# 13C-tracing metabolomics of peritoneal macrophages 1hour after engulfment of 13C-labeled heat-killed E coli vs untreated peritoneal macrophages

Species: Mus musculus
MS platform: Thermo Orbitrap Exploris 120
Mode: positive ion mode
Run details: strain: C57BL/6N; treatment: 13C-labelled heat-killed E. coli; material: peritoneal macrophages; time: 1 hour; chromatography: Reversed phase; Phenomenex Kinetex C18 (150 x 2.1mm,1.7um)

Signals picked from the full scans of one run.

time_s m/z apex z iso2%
209 124.087 1.4e6 - -
209 126.103 1.4e6 1 3
209 97.076 1.3e6 1 -
211 83.061 3.5e6 - -
211 87.092 1.3e6 - -
214 85.076 2.5e6 - -
215 110.020 2.3e6 - -
217 81.045 3.4e6 1 -
217 102.128 2.7e6 - -
217 539.163 1.6e6 - -
218 536.166 1.6e7 1 31
218 541.121 2.2e6 1 25
219 130.159 2.8e6 - -
219 90.977 1.8e6 - -
220 782.568 4.9e6 1 10
220 85.076 3.1e6 - -
220 808.584 2.3e6 1 -
220 144.982 4.2e6 - -
220 130.159 3.9e6 - -
220 102.128 3.4e6 1 -
221 90.977 2.6e6 - -
221 144.982 5.4e6 1 53
221 130.159 4.8e6 1 -
221 102.128 4.1e6 1 -
221 226.951 3.3e6 1 -
221 74.096 2.1e6 - -
221 88.112 2.1e6 1 -
221 85.076 5.1e6 - -
222 223.988 1.4e6 - -
223 413.266 1.6e6 1 -
223 110.020 9.1e6 - -
223 391.284 2.7e6 1 -
223 223.988 9.6e6 1 3
223 703.575 5.8e6 1 9
223 787.605 1.7e6 - -
223 200.972 1.5e6 - -
224 205.017 2.2e6 - -
224 132.531 4.0e6 - -
224 73.532 2.1e6 - -
224 156.990 1.6e6 - -
